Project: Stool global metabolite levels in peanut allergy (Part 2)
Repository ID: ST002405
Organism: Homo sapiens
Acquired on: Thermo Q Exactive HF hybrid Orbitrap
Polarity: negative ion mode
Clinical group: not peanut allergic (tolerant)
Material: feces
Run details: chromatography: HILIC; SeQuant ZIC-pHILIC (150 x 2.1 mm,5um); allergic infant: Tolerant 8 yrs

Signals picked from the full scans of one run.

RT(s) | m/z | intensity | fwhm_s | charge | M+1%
302 | 213.0332 | 6.7e4 | 5 | - | -
302 | 107.8821 | 5.3e4 | 8 | - | -
302 | 181.0610 | 4.4e4 | 33 | - | -
303 | 203.0925 | 9.8e4 | 10 | - | -
303 | 231.1306 | 8.7e4 | 16 | - | -
303 | 125.0236 | 7.3e4 | 25 | - | -
303 | 101.0235 | 7.0e4 | 7 | - | -
303 | 252.0876 | 6.6e4 | 31 | - | -
303 | 160.9904 | 6.2e4 | 9 | - | -
303 | 86.3659 | 4.6e4 | 7 | - | -
305 | 87.2369 | 2.0e5 | 8 | - | -
305 | 87.0351 | 1.6e5 | 23 | - | -
305 | 111.0442 | 9.6e4 | 11 | - | -
305 | 120.0675 | 9.1e4 | 9 | - | -
305 | 176.0377 | 7.6e4 | 15 | - | -
305 | 144.0657 | 7.3e4 | 10 | - | -
305 | 116.0707 | 6.3e4 | 29 | - | -
305 | 187.0252 | 6.2e4 | 19 | - | -
305 | 188.0923 | 5.5e4 | 46 | - | -
306 | 197.0449 | 2.4e5 | 29 | - | -
306 | 87.0145 | 2.1e5 | 7 | - | -
306 | 161.0446 | 1.6e5 | 27 | - | -
306 | 89.0504 | 1.5e5 | 22 | - | -
306 | 88.0625 | 1.4e5 | 12 | - | -
306 | 243.1234 | 1.3e5 | 8 | - | -
306 | 138.0546 | 1.2e5 | 15 | - | -
306 | 87.0338 | 1.1e5 | 16 | - | -
306 | 286.1735 | 1.0e5 | 19 | - | -
306 | 138.0186 | 1.0e5 | 11 | - | -
306 | 145.7509 | 9.1e4 | 19 | - | -
306 | 256.1297 | 9.0e4 | 15 | - | -
306 | 150.0553 | 7.8e4 | 22 | - | -
306 | 213.1127 | 7.0e4 | 61 | - | -
306 | 94.0285 | 4.8e4 | 27 | - | -
306 | 107.8866 | 4.0e4 | 10 | - | -
307 | 185.0640 | 1.4e5 | 30 | - | -
307 | 171.0291 | 1.3e5 | 24 | - | -
307 | 253.1303 | 1.3e5 | 20 | - | -
307 | 251.0558 | 1.2e5 | 26 | - | -
307 | 143.1070 | 1.0e5 | 8 | - | -
